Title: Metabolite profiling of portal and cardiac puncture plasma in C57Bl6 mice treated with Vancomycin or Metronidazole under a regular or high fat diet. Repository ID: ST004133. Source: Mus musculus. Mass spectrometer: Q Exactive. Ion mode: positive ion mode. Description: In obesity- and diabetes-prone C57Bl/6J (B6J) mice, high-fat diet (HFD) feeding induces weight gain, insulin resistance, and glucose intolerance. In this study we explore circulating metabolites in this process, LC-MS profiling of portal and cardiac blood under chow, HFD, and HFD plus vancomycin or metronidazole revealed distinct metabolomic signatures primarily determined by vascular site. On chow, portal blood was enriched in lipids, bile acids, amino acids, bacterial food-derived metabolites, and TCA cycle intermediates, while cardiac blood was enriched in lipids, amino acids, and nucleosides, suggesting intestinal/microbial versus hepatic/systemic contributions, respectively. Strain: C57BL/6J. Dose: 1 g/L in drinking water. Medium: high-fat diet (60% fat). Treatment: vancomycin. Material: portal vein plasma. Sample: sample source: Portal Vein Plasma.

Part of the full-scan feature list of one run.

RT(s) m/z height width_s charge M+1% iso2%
139 155.106 1.3e6 2 1 9 -
139 256.225 6.4e5 2 1 17 -
139 190.143 4.1e5 2 - - -
139 261.131 3.4e5 3 - - -
139 373.137 3.4e5 2 1 34 -
139 172.169 2.9e5 2 - - -
139 258.204 2.5e5 2 - - -
139 496.205 2.4e5 3 1 37 -
139 152.070 2.4e5 8 - - -
139 344.093 2.0e5 2 - - -
139 178.085 1.8e5 3 - - -
139 278.158 1.7e5 3 - - -
139 211.168 1.6e6 2 1 11 -
139 273.252 1.2e6 2 1 14 -
139 193.158 1.2e6 2 1 13 -
139 175.147 5.4e5 2 1 15 -
139 137.095 4.8e5 3 - - -
139 386.140 4.7e5 2 1 18 -
139 559.170 4.5e5 2 1 27 -
139 540.231 4.5e5 3 1 31 -
139 241.142 3.9e5 3 1 12 -
139 438.376 3.7e5 3 - - -
139 250.176 3.2e5 2 - - -
139 95.085 2.9e5 2 - - -
139 167.106 2.8e5 3 - - -
139 109.101 2.3e5 2 - - -
139 363.152 2.1e5 3 - - -
139 394.223 2.0e5 2 - - -
139 343.162 2.0e5 2 - - -
139 174.054 1.9e5 2 - - -
139 328.318 1.9e5 2 - - -
139 274.090 1.9e5 3 - - -
139 166.085 7.7e5 2 1 12 -
139 197.153 4.8e5 2 - - -
139 131.106 4.5e5 3 - - -
139 87.080 3.9e5 2 - - -
139 105.090 3.5e5 3 - - -
139 259.236 3.2e5 2 - - -
139 345.142 2.6e5 2 - - -
139 161.131 2.0e5 2 - - -
139 116.106 1.9e5 3 - - -
139 326.303 1.8e5 2 - - -
139 153.090 1.3e6 2 1 11 -
139 246.058 8.9e5 2 1 13 -
139 377.168 6.2e5 3 1 19 -
139 452.391 3.9e5 2 1 28 -
139 179.142 3.4e5 2 - - -
139 300.287 3.0e5 2 - - -
139 191.127 2.4e5 2 - - -
139 154.085 2.4e5 3 - - -
139 358.109 2.0e5 2 - - -
139 252.215 1.9e5 3 - - -
140 615.427 2.5e6 3 1 34 8
140 224.184 7.1e5 3 1 12 -
140 200.163 4.0e5 2 - - -
140 346.146 4.0e5 2 - - -
140 131.533 3.7e5 1 - - -
140 319.126 2.7e5 8 - - -
140 224.090 2.6e5 3 - - -
140 217.161 2.5e5 3 - - -
140 73.064 2.4e5 3 - - -
140 289.246 2.4e5 2 - - -
140 111.020 2.1e5 2 - - -
140 377.131 1.9e5 3 - - -
140 287.084 1.8e5 2 - - -
140 184.096 1.6e5 3 - - -
140 279.091 3.5e5 2 - - -
140 141.090 7.4e5 6 1 9 -
140 230.174 5.8e5 3 1 10 -
140 212.163 4.5e5 2 1 17 -
140 424.360 3.9e5 4 1 19 -
140 253.052 3.7e5 4 - - -
140 263.147 2.3e5 5 - - -
141 159.101 4.0e5 4 - - -
141 232.068 4.0e5 4 - - -
141 370.059 2.8e5 2 - - -
141 276.128 1.9e5 3 - - -
141 378.199 1.8e5 5 - - -
141 139.075 7.6e5 3 1 9 -
141 244.225 3.3e5 2 - - -
141 210.111 2.5e5 4 - - -
141 223.987 3.9e5 59 - - -
142 198.148 3.2e5 5 1 11 -
142 186.148 2.8e5 5 - - -
142 128.045 2.6e5 8 - - -
142 216.158 6.4e5 6 - - -
142 342.064 6.0e5 4 1 14 -
142 217.055 5.0e5 10 - - -
142 174.050 4.6e5 9 - - -
142 203.076 4.5e5 7 - - -
142 191.106 4.1e5 3 1 12 -
143 274.076 1.2e6 6 - - -
143 173.070 5.2e5 4 1 8 -
143 149.026 3.9e5 7 - - -
143 242.210 5.9e5 6 1 17 -
143 302.230 3.6e5 6 1 18 -
143 361.137 1.4e6 9 1 18 -
143 212.091 2.7e5 19 1 14 -
145 171.148 1.4e6 6 1 10 -
145 172.132 7.8e5 6 1 8 -
145 259.086 2.2e5 4 1 20 -
145 219.021 6.4e5 5 - - -
145 288.215 6.1e5 6 1 17 -
147 184.132 3.1e5 8 1 13 -
147 190.085 7.1e5 5 1 12 -
147 137.070 4.3e5 5 - - -
148 426.318 4.4e5 8 1 24 -
148 202.143 3.7e5 10 - - -
148 682.121 3.4e5 7 - - -
148 286.210 3.3e5 21 - - -
148 683.127 2.7e5 7 - - -
148 391.281 4.6e5 11 - - -
149 373.271 2.1e5 8 1 25 -
149 256.189 1.6e5 9 - - -
149 274.199 6.2e5 8 - - -
149 349.117 2.7e5 8 1 23 -
150 332.252 5.3e5 18 1 17 -
150 258.095 4.2e5 15 - - -
150 391.147 1.6e5 20 - - -
150 216.194 1.2e6 7 1 11 -
151 244.116 2.2e5 14 1 15 -
151 269.184 3.5e5 22 - - -
151 347.157 1.6e5 12 - - -
152 461.855 2.1e5 12 - - -
152 86.096 4.2e5 20 - - -
152 132.101 2.3e6 17 - - -
152 156.101 9.9e5 18 - - -
152 170.117 6.7e5 11 - - -
152 188.127 3.3e5 12 - - -
152 200.091 2.5e5 21 - - -
152 463.853 2.2e5 12 - - -
152 295.046 2.0e5 17 - - -
153 251.184 1.9e5 12 - - -
154 171.075 4.1e5 14 1 14 -
154 260.111 2.1e5 21 - - -
154 235.168 5.2e5 14 - - -
154 363.214 2.2e5 10 1 28 -
155 128.106 2.8e5 26 - - -
155 242.173 2.7e5 12 - - -
155 260.184 1.8e5 12 - - -
155 114.029 1.6e5 13 - - -
156 177.090 8.8e5 8 - - -
156 144.981 2.6e5 1 - - -
156 288.079 1.8e5 10 1 18 -
156 146.980 1.7e5 1 - - -
156 247.053 7.1e5 10 1 13 6
156 223.025 5.3e5 20 - - -
158 151.005 6.4e5 21 - - -
158 165.075 4.5e5 18 1 8 -
158 299.147 7.1e5 17 - - -
158 135.080 6.1e5 17 - - -
161 193.142 7.9e5 14 - - -
161 228.158 2.2e5 14 - - -
162 244.062 1.7e5 55 - - -
163 784.658 2.3e5 12 1 58 19
163 135.101 3.6e5 77 - - -
163 144.981 2.3e5 1 - - -
165 200.127 3.4e5 15 - - -
166 194.080 4.5e5 12 1 11 -
166 250.986 3.1e5 55 - - -
166 219.075 1.8e5 15 - - -
166 174.111 5.4e5 15 - - -
167 214.084 1.6e5 5 - - -
168 144.981 3.6e5 1 - - -
168 259.187 3.1e5 11 - - -
168 146.979 2.5e5 1 - - -
168 74.060 4.6e5 10 - - -
168 243.096 3.7e5 20 - - -
168 130.064 2.0e5 13 - - -
168 131.533 1.6e5 2 - - -
169 263.104 3.6e5 15 - - -
169 292.163 3.4e5 13 - - -
170 233.090 6.2e5 12 1 14 -
170 201.101 3.4e5 13 - - -
170 203.080 2.2e5 16 - - -
170 232.117 2.1e5 23 - - -
170 189.101 2.0e5 10 - - -
170 189.061 1.9e5 52 - - -
170 166.052 1.7e5 13 - - -
170 229.096 2.9e5 14 1 24 -
170 186.111 2.5e5 15 - - -
170 237.168 2.0e5 18 - - -
172 217.055 1.2e6 18 - - -
172 205.096 2.6e5 14 1 10 -
172 179.039 1.8e5 55 - - -
172 336.050 2.8e5 55 - - -
173 174.050 1.0e6 17 - - -
173 160.096 2.4e5 15 - - -
173 294.138 2.4e5 18 - - -
174 338.047 5.4e5 55 - - -
174 181.052 4.4e5 18 1 10 -
174 700.566 2.6e5 15 1 47 -
175 144.981 3.6e5 1 - - -
175 146.979 2.0e5 1 - - -
176 137.070 6.0e5 9 - - -
177 221.120 5.8e5 18 - - -
177 715.058 4.7e5 55 - - -
177 165.111 2.7e5 16 - - -
177 497.057 1.9e5 51 - - -
177 711.063 4.9e5 55 - - -
